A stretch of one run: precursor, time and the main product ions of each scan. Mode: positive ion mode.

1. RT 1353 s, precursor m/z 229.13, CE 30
54.05 (546)
57.28 (395)
61.31 (425)
68.14 (553)
71.06 (483)
75.70 (467)
79.25 (557)
81.97 (489)
92.54 (516)
122.29 (505)
168.71 (500)
225.48 (999)

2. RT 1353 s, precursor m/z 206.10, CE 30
65.90 (923)
71.78 (989)
74.65 (958)
88.26 (857)
93.67 (914)
102.10 (903)
108.47 (999)
108.72 (857)
118.18 (908)

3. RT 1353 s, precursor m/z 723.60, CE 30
55.55 (318)
62.96 (277)
62.99 (316)
65.45 (306)
65.48 (343)
67.19 (344)
68.18 (353)
71.11 (304)
71.17 (329)
72.58 (269)
95.74 (337)
107.81 (316)
113.51 (276)
113.86 (289)
115.26 (276)
141.64 (298)
146.09 (280)
196.16 (266)
222.59 (999)
227.13 (284)
261.88 (299)
301.49 (428)
373.47 (298)
483.37 (287)
489.83 (329)
491.23 (348)
721.86 (404)

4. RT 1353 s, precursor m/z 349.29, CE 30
51.83 (303)
58.26 (311)
63.01 (255)
63.55 (250)
65.53 (253)
67.93 (250)
68.24 (276)
68.27 (363)
68.80 (276)
77.45 (263)
80.91 (285)
90.75 (253)
95.45 (268)
102.45 (257)
105.37 (288)
126.96 (241)
135.67 (262)
214.93 (223)
218.93 (300)
221.77 (584)
221.79 (999)
239.68 (257)
245.09 (232)
301.50 (332)
311.59 (299)
337.39 (266)

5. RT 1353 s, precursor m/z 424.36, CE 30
58.15 (239)
62.90 (291)
62.95 (252)
65.44 (297)
70.96 (234)
71.05 (240)
77.34 (281)
88.23 (243)
102.10 (275)
107.53 (266)
107.58 (260)
111.07 (248)
119.04 (292)
119.32 (246)
142.94 (245)
280.64 (278)
289.75 (260)
301.49 (999)

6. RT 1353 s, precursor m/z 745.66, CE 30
55.62 (219)
56.52 (220)
56.84 (197)
64.17 (235)
73.77 (229)
77.92 (258)
79.36 (212)
82.10 (221)
90.23 (221)
93.58 (223)
106.79 (265)
138.90 (216)
154.15 (234)
156.60 (239)
178.37 (246)
198.51 (223)
273.41 (233)
301.49 (999)
410.96 (268)
452.76 (242)

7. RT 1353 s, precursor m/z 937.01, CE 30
68.61 (422)
68.62 (488)
74.75 (402)
83.10 (417)
90.32 (441)
110.67 (400)
112.91 (388)
115.62 (435)
132.75 (399)
142.99 (458)
143.04 (473)
160.60 (375)
292.81 (488)
301.48 (905)
301.50 (999)
384.16 (453)
594.55 (463)
642.34 (440)
934.56 (491)

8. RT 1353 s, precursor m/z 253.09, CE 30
51.87 (655)
54.02 (713)
55.28 (640)
60.61 (824)
62.96 (684)
65.47 (708)
65.47 (711)
65.57 (632)
68.26 (999)
68.27 (852)
71.13 (716)
72.62 (705)
73.16 (729)
80.33 (669)
108.13 (676)
117.31 (714)
121.60 (678)
207.97 (844)
220.89 (690)
245.43 (780)
245.49 (831)

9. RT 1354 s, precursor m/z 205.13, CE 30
50.66 (852)
50.71 (855)
65.82 (797)
71.10 (972)
73.09 (971)
77.34 (851)
77.37 (864)
80.37 (861)
81.27 (840)
94.18 (942)
101.81 (849)
112.64 (883)
141.45 (999)
183.94 (873)

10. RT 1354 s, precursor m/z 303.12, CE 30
65.47 (749)
65.49 (727)
68.13 (697)
74.11 (752)
75.86 (674)
77.21 (735)
77.27 (688)
84.52 (770)
90.93 (575)
107.58 (620)
122.27 (744)
145.54 (671)
160.33 (748)
202.56 (696)
225.15 (999)
251.18 (702)
259.42 (811)
266.70 (673)
301.49 (793)

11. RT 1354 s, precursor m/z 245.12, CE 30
64.07 (238)
64.68 (231)
65.41 (295)
68.30 (261)
70.58 (252)
81.73 (248)
83.48 (259)
102.41 (243)
102.51 (241)
126.16 (225)
160.00 (285)
167.54 (245)
175.84 (275)
177.45 (237)
185.40 (224)
217.16 (259)
222.37 (999)
222.62 (250)
231.83 (237)

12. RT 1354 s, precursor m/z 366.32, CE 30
51.72 (265)
53.53 (281)
63.00 (316)
68.04 (345)
77.63 (304)
80.55 (265)
83.85 (324)
92.92 (327)
119.69 (344)
145.65 (314)
149.63 (270)
152.42 (324)
158.98 (318)
159.09 (317)
192.89 (293)
296.05 (351)
301.50 (999)
302.51 (293)

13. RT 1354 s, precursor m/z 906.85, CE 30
63.03 (155)
63.36 (150)
65.56 (184)
68.28 (164)
71.52 (184)
74.16 (204)
77.32 (195)
84.65 (228)
92.86 (194)
115.25 (186)
132.70 (208)
150.31 (170)
150.85 (186)
154.71 (174)
168.37 (174)
207.79 (200)
221.80 (999)
274.77 (226)
301.49 (305)
315.75 (185)
408.88 (196)
621.39 (186)
668.41 (232)
685.37 (213)
700.17 (181)
829.03 (190)

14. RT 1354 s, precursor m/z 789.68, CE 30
57.54 (302)
58.72 (280)
62.12 (334)
63.46 (367)
68.67 (388)
104.92 (301)
106.11 (360)
120.21 (356)
177.81 (349)
301.47 (408)
301.49 (999)
751.04 (439)

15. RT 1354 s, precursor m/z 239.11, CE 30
50.69 (210)
71.14 (252)
80.32 (215)
90.89 (239)
103.48 (217)
121.85 (224)
134.42 (200)
154.13 (206)
190.64 (215)
222.95 (999)

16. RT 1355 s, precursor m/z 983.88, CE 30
68.17 (225)
68.24 (211)
68.27 (320)
74.23 (221)
74.81 (208)
77.34 (199)
80.33 (210)
80.90 (239)
120.31 (242)
134.80 (318)
160.77 (203)
222.73 (999)
301.48 (255)
432.75 (216)
481.22 (233)
586.92 (247)

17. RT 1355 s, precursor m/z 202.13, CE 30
50.68 (742)
50.83 (619)
56.59 (683)
58.30 (681)
61.08 (869)
61.15 (744)
61.39 (810)
66.06 (999)
66.14 (746)
71.67 (764)
77.95 (861)
78.03 (805)
85.28 (854)
85.30 (805)
122.88 (679)
136.06 (687)
149.16 (721)
158.09 (733)
161.93 (981)
185.27 (751)
198.93 (816)

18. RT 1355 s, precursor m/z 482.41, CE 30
52.75 (341)
57.38 (363)
60.75 (394)
65.08 (331)
65.43 (403)
65.50 (386)
65.57 (347)
87.22 (391)
95.84 (330)
95.90 (351)
120.66 (343)
127.40 (358)
136.21 (372)
228.98 (387)
258.34 (351)
301.48 (999)
305.04 (431)

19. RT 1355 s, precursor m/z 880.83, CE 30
61.96 (321)
63.50 (315)
65.56 (327)
68.26 (360)
71.27 (349)
77.43 (377)
80.92 (381)
92.32 (374)
97.34 (428)
97.38 (323)
127.26 (358)
137.68 (364)
165.36 (338)
171.84 (334)
180.74 (406)
224.03 (354)
272.30 (363)
301.49 (999)
577.64 (340)
856.24 (383)

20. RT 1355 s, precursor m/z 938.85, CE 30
66.50 (274)
74.48 (295)
82.19 (269)
82.21 (303)
88.38 (296)
92.04 (290)
110.71 (281)
119.44 (306)
252.61 (299)
256.30 (367)
301.48 (611)
301.50 (999)
338.16 (365)
379.72 (317)
403.80 (336)
429.57 (310)
461.38 (361)
549.04 (308)
668.74 (340)
730.83 (294)

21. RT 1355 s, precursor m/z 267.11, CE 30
50.82 (191)
65.01 (236)
65.02 (208)
65.08 (179)
67.73 (216)
70.57 (200)
70.58 (226)
70.58 (226)
76.86 (258)
76.98 (183)
83.68 (217)
92.57 (207)
96.57 (222)
100.26 (194)
102.10 (217)
103.31 (185)
114.85 (215)
120.42 (194)
121.13 (202)
129.65 (200)
150.61 (236)
200.49 (203)
219.72 (186)
222.07 (999)
256.02 (197)

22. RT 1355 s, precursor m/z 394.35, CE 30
64.90 (298)
64.94 (249)
65.09 (281)
67.63 (243)
67.65 (334)
70.46 (310)
70.58 (378)
83.99 (289)
84.17 (328)
87.52 (278)
88.95 (319)
92.18 (290)
138.83 (287)
146.48 (276)
159.37 (277)
180.32 (305)
223.83 (999)
271.41 (287)
344.24 (273)
353.60 (355)
368.77 (361)

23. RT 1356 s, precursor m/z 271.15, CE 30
51.19 (317)
57.84 (365)
61.90 (337)
62.52 (301)
62.56 (322)
62.57 (327)
66.21 (343)
67.64 (371)
67.64 (342)
70.49 (408)
73.58 (396)
75.08 (358)
108.59 (376)
123.60 (330)
203.81 (321)
224.25 (510)
224.27 (999)
264.94 (345)

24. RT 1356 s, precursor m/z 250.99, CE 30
55.02 (258)
55.18 (267)
57.32 (273)
61.41 (299)
62.42 (296)
65.07 (380)
67.75 (305)
70.65 (331)
70.67 (308)
80.22 (295)
89.49 (280)
91.88 (279)
96.47 (322)
116.70 (340)
140.46 (317)
144.47 (305)
150.33 (292)
179.99 (283)
182.86 (290)
203.02 (323)
222.03 (477)
222.04 (999)

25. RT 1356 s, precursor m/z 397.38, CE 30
55.37 (175)
56.34 (198)
58.88 (217)
63.09 (189)
65.71 (239)
65.78 (227)
65.79 (223)
66.17 (190)
71.30 (199)
77.56 (177)
84.25 (205)
92.62 (209)
115.55 (197)
119.94 (217)
135.17 (176)
166.60 (200)
184.43 (204)
222.03 (999)
232.04 (206)
239.58 (220)
301.49 (279)

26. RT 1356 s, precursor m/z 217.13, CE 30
54.43 (709)
58.82 (657)
60.52 (603)
60.54 (619)
62.88 (654)
62.90 (670)
62.96 (834)
64.48 (578)
65.45 (923)
65.46 (680)
68.17 (728)
68.25 (692)
71.01 (999)
74.05 (588)
77.34 (665)
88.58 (672)
103.03 (602)
104.51 (672)
107.36 (688)

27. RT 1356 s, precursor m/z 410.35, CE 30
62.88 (229)
62.92 (310)
63.66 (240)
65.37 (327)
77.26 (234)
80.91 (247)
84.48 (286)
92.88 (254)
99.65 (247)
99.82 (239)
100.97 (263)
104.97 (225)
124.96 (233)
126.97 (264)
159.68 (238)
180.97 (305)
181.83 (228)
198.72 (236)
208.26 (243)
222.67 (999)
232.30 (241)
263.33 (235)
289.75 (237)
301.49 (409)
323.55 (258)
343.89 (235)
374.53 (251)
408.52 (298)

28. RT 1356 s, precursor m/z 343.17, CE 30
65.35 (480)
65.36 (443)
65.39 (524)
65.40 (538)
65.45 (508)
73.99 (630)
77.25 (491)
92.65 (523)
102.15 (486)
107.46 (418)
111.99 (469)
159.45 (438)
224.54 (545)
224.55 (999)
340.24 (464)

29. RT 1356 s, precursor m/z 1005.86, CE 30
77.38 (381)
79.49 (333)
88.85 (294)
93.50 (272)
99.60 (305)
113.96 (284)
118.52 (289)
120.51 (302)
120.85 (294)
129.33 (364)
130.07 (287)
141.21 (297)
161.03 (320)
237.63 (309)
286.67 (295)
301.48 (520)
301.50 (999)
347.58 (350)
430.90 (343)
456.83 (329)
879.16 (345)

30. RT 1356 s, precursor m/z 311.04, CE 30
58.48 (257)
62.87 (268)
62.95 (262)
65.45 (274)
65.45 (256)
68.15 (365)
77.32 (280)
80.33 (285)
84.55 (271)
84.62 (273)
102.87 (283)
103.27 (283)
125.95 (242)
200.28 (264)
301.49 (999)

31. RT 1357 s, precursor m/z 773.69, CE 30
54.30 (243)
68.26 (243)
68.30 (346)
71.08 (197)
89.47 (219)
119.13 (215)
121.33 (206)
126.57 (235)
142.62 (231)
151.43 (213)
155.88 (227)
175.53 (265)
186.65 (251)
206.28 (234)
210.34 (227)
221.53 (301)
221.54 (999)
228.67 (236)
301.48 (346)
466.17 (295)
508.79 (248)
562.70 (238)
599.97 (253)
634.51 (239)
707.23 (236)

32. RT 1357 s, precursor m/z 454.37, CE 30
55.42 (185)
57.03 (222)
63.21 (198)
63.50 (234)
63.73 (204)
66.09 (211)
66.11 (192)
66.11 (248)
71.69 (247)
87.02 (211)
100.34 (208)
103.43 (219)
156.76 (263)
185.97 (209)
221.52 (999)
221.54 (458)
364.81 (238)

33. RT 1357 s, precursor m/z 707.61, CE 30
50.20 (330)
50.25 (363)
65.46 (350)
65.59 (390)
66.90 (400)
68.28 (509)
68.33 (450)
71.15 (341)
71.18 (397)
74.10 (421)
84.75 (378)
94.34 (349)
204.98 (382)
225.32 (999)
235.03 (405)
244.30 (348)
348.43 (413)
474.26 (477)
601.61 (368)

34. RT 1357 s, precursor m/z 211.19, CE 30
62.92 (781)
62.98 (871)
68.23 (931)
114.63 (762)
133.56 (857)
137.65 (999)
161.28 (859)
195.97 (787)

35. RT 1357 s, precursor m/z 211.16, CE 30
57.38 (872)
58.96 (749)
59.38 (775)
65.45 (738)
65.56 (848)
68.15 (869)
68.18 (747)
68.26 (821)
68.30 (859)
74.13 (813)
77.38 (887)
79.54 (799)
80.78 (780)
88.50 (947)
90.93 (775)
97.59 (724)
107.61 (929)
179.90 (761)
186.93 (843)
202.06 (976)
211.27 (999)

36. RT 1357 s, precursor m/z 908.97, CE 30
63.44 (643)
63.49 (524)
63.50 (502)
63.80 (453)
73.77 (424)
78.06 (408)
82.93 (418)
85.32 (580)
92.44 (430)
99.59 (456)
100.10 (429)
104.51 (405)
108.62 (492)
212.45 (447)
231.26 (471)
245.56 (447)
278.55 (432)
291.67 (504)
301.48 (649)
301.50 (999)
448.35 (562)
594.73 (467)
684.34 (574)

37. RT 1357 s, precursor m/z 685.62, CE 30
52.93 (318)
53.67 (270)
55.29 (292)
63.01 (338)
63.01 (421)
63.02 (263)
63.91 (278)
64.90 (300)
65.95 (278)
68.12 (311)
68.53 (298)
71.13 (387)
71.55 (308)
73.77 (284)
74.19 (310)
77.47 (344)
80.73 (306)
84.60 (305)
102.22 (278)
120.13 (285)
125.28 (297)
158.89 (332)
213.49 (267)
224.91 (999)
263.55 (373)
304.04 (342)
336.97 (308)
524.34 (360)
594.39 (298)

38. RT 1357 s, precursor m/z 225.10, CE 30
55.25 (266)
57.03 (278)
58.39 (285)
58.40 (276)
59.18 (286)
60.29 (302)
60.59 (344)
65.42 (388)
65.44 (327)
65.45 (284)
67.13 (309)
68.24 (301)
68.27 (347)
71.08 (335)
73.89 (271)
74.06 (325)
77.34 (295)
77.43 (384)
92.51 (328)
189.69 (383)
206.88 (339)
224.75 (999)

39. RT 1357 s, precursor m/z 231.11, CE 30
50.27 (651)
52.86 (612)
58.50 (696)
58.96 (687)
60.26 (614)
65.72 (719)
68.16 (819)
90.52 (605)
92.00 (792)
97.36 (789)
100.65 (615)
188.84 (732)
224.69 (759)
225.41 (919)
225.42 (999)

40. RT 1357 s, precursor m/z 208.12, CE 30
58.22 (759)
62.80 (851)
62.84 (794)
62.87 (981)
65.38 (951)
65.40 (875)
68.07 (909)
70.98 (999)
73.94 (771)
86.93 (802)
88.45 (834)
99.50 (915)
102.22 (773)
102.65 (762)
115.26 (902)
124.58 (859)
129.52 (773)
130.97 (914)
156.18 (885)
160.41 (914)
176.82 (984)
190.49 (927)
190.61 (852)

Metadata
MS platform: Thermo Q Exactive HF-X Orbitrap
Run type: pooled QC
Method: reversed phase C30, polarity switching
Run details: sample source: Plasma VLDL Fraction; sec fraction: QC Pool; material: Blood (plasma); chromatography: Reversed phase; Thermo Accucore C30 (150 x 2.1 mm, 2.6 µm)
Data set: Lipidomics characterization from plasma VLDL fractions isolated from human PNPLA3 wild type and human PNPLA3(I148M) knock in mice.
